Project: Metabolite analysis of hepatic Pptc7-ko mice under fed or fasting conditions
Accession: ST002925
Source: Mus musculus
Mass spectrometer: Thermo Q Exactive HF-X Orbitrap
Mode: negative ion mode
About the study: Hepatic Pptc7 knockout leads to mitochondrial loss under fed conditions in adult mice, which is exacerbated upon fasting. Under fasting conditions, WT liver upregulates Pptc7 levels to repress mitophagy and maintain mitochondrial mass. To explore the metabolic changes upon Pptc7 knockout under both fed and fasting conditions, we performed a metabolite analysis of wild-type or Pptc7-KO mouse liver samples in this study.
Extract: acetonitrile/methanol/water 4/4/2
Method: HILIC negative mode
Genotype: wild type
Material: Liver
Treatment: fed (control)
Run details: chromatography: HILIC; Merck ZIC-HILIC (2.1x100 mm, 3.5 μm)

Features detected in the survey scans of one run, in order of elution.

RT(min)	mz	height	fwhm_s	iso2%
16.66	91.0291	1.2e6	8	-
16.72	274.8796	1.8e6	416	-
16.72	433.8311	9.0e5	178	-
16.75	172.9984	7.4e5	36	-
16.78	154.9645	8.2e5	18	-
16.79	136.9902	2.6e6	18	-
16.82	155.1245	1.8e6	11	-
16.82	173.1029	1.6e6	11	-
16.82	91.0291	1.0e6	4	-
16.82	233.1521	8.2e5	11	-
16.82	141.1232	7.9e5	11	-
16.83	154.8753	2.3e6	12	-
16.83	172.8091	1.9e6	13	-
16.83	232.6930	1.0e6	12	-
16.83	140.9070	9.5e5	13	-
16.83	173.0004	6.1e5	5	-
16.88	96.9685	1.3e6	197	-
16.90	140.9852	1.4e6	7	-
16.94	174.9606	2.5e6	522	-
16.94	84.9501	1.6e6	114	-
16.94	155.0354	8.6e5	23	-
16.95	91.0291	1.2e6	16	-
16.95	76.9689	1.0e6	7	-
17.00	140.9852	1.4e6	3	-
17.02	120.0373	1.1e6	78	-
17.05	156.0041	4.3e6	541	-
17.05	234.9754	2.2e6	519	-
17.08	95.9791	1.5e6	173	-
17.09	155.0357	8.9e5	36	-
17.11	140.9852	1.2e6	7	-
17.12	88.9870	8.0e5	61	-
17.16	140.9852	1.3e6	14	-
17.16	76.9689	1.1e6	9	-
17.16	172.9145	7.5e5	10	-
17.18	157.0049	2.6e6	529	-
17.18	510.8097	2.6e6	332	-
17.18	235.9206	1.2e6	470	-
17.21	112.9845	6.4e5	210	-
17.24	76.9689	1.1e6	9	-
17.25	91.0291	1.1e6	3	-
17.26	88.9870	8.3e5	11	-
17.26	136.9349	6.1e5	27	-
17.28	136.9902	2.6e6	25	-
17.29	155.0375	8.1e5	15	-
17.30	213.0851	1.1e6	7	-
17.30	227.1008	8.5e5	7	-
17.40	140.9852	1.5e6	4	-
17.40	154.9662	8.7e5	22	-
17.45	120.0373	1.1e6	23	-
17.49	136.9349	5.8e5	11	-
17.50	91.0291	1.2e6	22	-
17.57	196.9017	6.5e5	445	-
17.57	353.8566	6.2e5	111	-
17.58	140.9852	1.3e6	5	-
17.64	140.9852	1.4e6	5	-
17.64	75.0077	6.4e5	170	-
17.64	136.9349	6.4e5	21	-
17.65	136.9902	2.6e6	47	-
17.71	154.9663	8.6e5	14	-
17.74	91.0291	1.0e6	6	-
17.74	155.0345	7.5e5	4	-
17.74	172.9968	5.9e5	4	-
17.75	76.9689	1.2e6	33	-
17.76	88.9870	9.1e5	33	-
17.79	91.0291	1.2e6	30	-
17.80	87.0077	6.1e5	138	-
17.87	155.0376	7.4e5	16	-
17.89	120.0372	1.0e6	9	-
17.89	95.9791	1.5e6	15	-
17.90	124.0063	1.4e6	17	-
17.90	140.9852	1.3e6	10	-
17.91	154.9654	8.7e5	16	-
17.91	172.9159	7.4e5	32	-
17.94	133.0132	7.0e5	68	-
17.98	84.9501	1.4e6	18	-
18.03	173.0004	6.5e5	18	-
18.05	155.0353	8.8e5	15	-
18.10	154.9662	9.0e5	12	-
18.13	140.9852	1.3e6	6	-
18.16	84.9501	1.4e6	18	-
18.16	120.0373	1.1e6	16	-
18.16	287.9112	1.0e6	422	-
18.16	172.9167	6.6e5	20	-
18.22	76.9689	1.1e6	30	-
18.24	155.1247	1.9e6	8	-
18.24	173.1031	1.6e6	8	-
18.24	233.1525	8.7e5	8	-
18.26	91.0291	9.9e5	3	-
18.27	103.0390	1.3e6	110	-
18.29	155.0354	9.3e5	13	-
18.29	172.9979	7.6e5	14	-
18.33	172.8091	1.6e6	6	-
18.33	232.6931	9.2e5	5	-
18.33	140.9071	9.2e5	6	-
18.33	136.9902	2.6e6	41	-
18.33	234.9827	6.9e5	442	-
18.34	91.0291	1.1e6	31	-
18.35	84.9501	1.5e6	67	-
18.37	140.9852	1.4e6	30	-
18.37	154.9647	9.6e5	5	-
18.37	172.9144	7.2e5	5	-
18.40	103.0390	1.3e6	11	-
18.42	310.9559	2.6e6	449	-
18.42	120.0373	1.1e6	5	-
18.43	370.9221	1.5e6	371	-
18.45	76.9689	1.0e6	11	-
18.45	154.9656	9.2e5	13	-
18.45	172.9155	6.9e5	13	-
18.51	120.0373	1.2e6	18	-
18.62	304.1875	7.4e5	8	-
18.64	95.9791	1.5e6	56	-
18.64	230.1506	7.7e5	9	-
18.68	136.9347	6.0e5	3	-
18.70	154.9664	8.8e5	14	-
18.70	172.9166	6.8e5	14	-
18.71	155.1285	6.1e5	7	-
18.71	74.0236	5.8e5	39	-
18.77	172.9990	7.2e5	27	-
18.79	201.0248	2.3e6	291	-
18.82	155.0347	7.7e5	7	-
18.85	140.9851	1.2e6	3	-
18.88	91.0291	1.2e6	8	-
18.91	155.0368	9.3e5	24	-
18.92	88.9869	1.2e6	68	-
18.92	76.9689	1.1e6	43	-
18.92	173.0003	6.0e5	6	-
18.95	154.8751	1.9e6	3	-
18.95	155.1244	1.6e6	2	-
18.95	172.8090	1.4e6	2	-
18.95	173.1028	1.2e6	2	-
18.95	140.9068	8.9e5	7	-
18.95	88.0393	8.4e5	186	-
18.95	232.6927	8.1e5	6	-
18.95	141.1232	7.5e5	2	-
18.95	233.1522	7.3e5	2	-
18.97	154.9664	8.3e5	11	-
19.01	95.9791	1.5e6	30	-
19.02	75.0076	7.3e5	137	-
19.02	115.0390	6.0e5	196	-
19.04	140.9852	1.4e6	12	-
19.04	154.9647	8.7e5	12	-
19.04	172.9141	6.2e5	9	-
19.08	87.0077	6.1e5	49	-
19.09	120.0373	1.1e6	16	-
19.10	101.0233	8.7e5	111	-
19.11	172.9168	6.7e5	5	-
19.14	172.9997	6.3e5	10	-
19.15	91.0291	1.1e6	34	-
19.15	155.0372	8.7e5	11	-
19.18	136.9902	2.4e6	43	-
19.18	140.9852	1.4e6	9	-
19.20	82.9530	4.0e6	49	-
19.20	154.9673	7.7e5	11	-
19.26	88.9869	1.3e6	14	-
19.29	134.0462	1.5e6	21	-
19.31	140.9852	1.2e6	3	-
19.35	154.8751	1.3e6	4	-
19.35	155.1245	1.2e6	4	-
19.35	173.1029	9.3e5	4	-
19.36	172.8089	1.0e6	4	-
19.37	120.0373	1.1e6	30	-
19.38	172.9145	6.4e5	21	-
19.43	82.9530	3.8e6	10	-
19.43	136.9349	6.4e5	37	-
19.46	84.9501	1.4e6	16	-
19.48	155.1249	2.0e6	2	-
19.48	154.8748	2.0e6	2	-
19.48	173.1033	1.5e6	2	-
19.48	172.8086	1.5e6	2	-
19.48	141.1236	1.0e6	2	-
19.48	140.9067	9.8e5	3	-
19.48	233.1528	8.5e5	2	-
19.48	232.6923	8.3e5	2	-
19.52	95.9791	1.6e6	12	-
19.53	154.9640	6.5e5	7	-
19.57	172.9982	6.1e5	16	-
19.63	154.9656	8.5e5	26	-
19.63	172.9157	6.5e5	21	-
19.65	130.9563	9.7e5	221	-
19.68	136.9902	2.4e6	15	-
19.68	154.8751	1.9e6	3	-
19.68	155.1245	1.8e6	3	-
19.68	172.8089	1.4e6	3	-
19.68	173.1030	1.4e6	3	-
19.68	141.1233	8.7e5	3	-
19.68	140.9068	8.6e5	3	-
19.68	232.6926	7.4e5	3	-
19.68	233.1524	7.1e5	3	-
19.72	84.9501	1.3e6	7	-
19.76	95.9791	1.4e6	7	-
19.82	120.0373	9.6e5	8	-
19.83	76.9689	1.1e6	49	-
19.86	88.9869	1.4e6	29	-
19.86	115.0390	6.3e5	29	-
19.88	172.9995	6.9e5	23	-
19.90	91.0291	1.0e6	32	-
19.91	136.9901	2.2e6	4	-
19.94	140.9852	1.3e6	42	-
19.94	154.9664	8.3e5	15	-
19.96	116.0244	1.2e6	147	-
